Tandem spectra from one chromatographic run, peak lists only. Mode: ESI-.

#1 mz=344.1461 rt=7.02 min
61.9918 50
111.0192 50
128.0358 100
153.0635 50
168.0363 50
171.0699 50
176.0438 50
180.0749 50
199.1070 50

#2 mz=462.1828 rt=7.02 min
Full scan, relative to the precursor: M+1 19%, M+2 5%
113.0374 21
127.0551 10
145.0629 100
193.0685 4
196.0672 4
241.0061 4
242.0762 30
300.0528 6
342.1392 39
458.2222 7
462.1801 17

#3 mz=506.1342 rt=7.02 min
104.0379 50
145.0595 50
225.0478 50
227.1119 50
257.1212 50
258.0390 100
301.1174 50
342.1418 50
354.1703 50
391.1469 50
421.1358 100
446.2075 50
462.1801 50

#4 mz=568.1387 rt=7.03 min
61.9862 20
154.0595 20
160.0072 20
210.0899 20
254.0974 20
272.0794 20
283.0937 20
304.0602 40
306.0678 100

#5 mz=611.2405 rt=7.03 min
89.0274 20
101.0259 20
119.0323 80
175.0180 20
210.9911 20
220.0714 40
288.0683 20
306.0678 40
323.0121 20
329.0913 20
390.1443 20
405.9718 20
499.0119 20
611.2345 100

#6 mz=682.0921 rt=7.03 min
111.0207 8
114.0165 8
133.0105 8
141.0146 8
150.0347 8
240.1017 24
294.0372 8
308.1115 8
323.0096 8
337.0408 24
344.0366 8
362.0570 8
398.9668 8
461.1867 59
461.2109 8
493.9742 16
555.9605 8
570.1003 40
588.1091 16
611.2310 16
612.2354 8
682.0930 100

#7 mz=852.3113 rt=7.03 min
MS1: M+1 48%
154.0612 5
307.0864 5
307.1134 100
425.1216 5
443.1407 14
461.1867 10
461.2018 5
682.0746 19
682.1187 5
682.2728 5
682.3022 5
682.3609 5
852.3069 14

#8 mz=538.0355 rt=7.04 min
78.9602 37
113.0240 18
150.0415 18
154.0665 100
154.0769 18
190.0580 37
210.9809 18
210.9972 18
234.0462 18
247.0887 18
251.0804 73
344.0470 37
351.1385 55
362.0516 18
439.8930 18
440.0728 18
471.0246 18
471.1985 37
538.0342 18

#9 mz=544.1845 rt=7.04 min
179.0582 100
225.0394 50
296.0913 50
351.1464 100
379.9483 50
383.1046 50
500.2682 50

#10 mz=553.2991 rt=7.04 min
114.0541 33
171.0037 33
181.0984 67
225.0836 100
258.0345 33
327.1976 33
339.1620 67
351.1464 33
364.1213 33
439.2154 33
477.2755 33
509.2653 33
521.2483 33
523.2520 33
544.3300 33

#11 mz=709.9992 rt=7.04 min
225.0857 50
327.2103 100
364.1186 50
553.2636 50
553.2867 100
553.3198 100
554.2258 100
666.9811 50

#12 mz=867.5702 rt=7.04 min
688.0252 5
822.1243 11
822.1484 5
822.3741 5
823.5430 5
867.5609 100

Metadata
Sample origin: Homo sapiens
Instrument: ABI Sciex 6600 TripleTOF
Study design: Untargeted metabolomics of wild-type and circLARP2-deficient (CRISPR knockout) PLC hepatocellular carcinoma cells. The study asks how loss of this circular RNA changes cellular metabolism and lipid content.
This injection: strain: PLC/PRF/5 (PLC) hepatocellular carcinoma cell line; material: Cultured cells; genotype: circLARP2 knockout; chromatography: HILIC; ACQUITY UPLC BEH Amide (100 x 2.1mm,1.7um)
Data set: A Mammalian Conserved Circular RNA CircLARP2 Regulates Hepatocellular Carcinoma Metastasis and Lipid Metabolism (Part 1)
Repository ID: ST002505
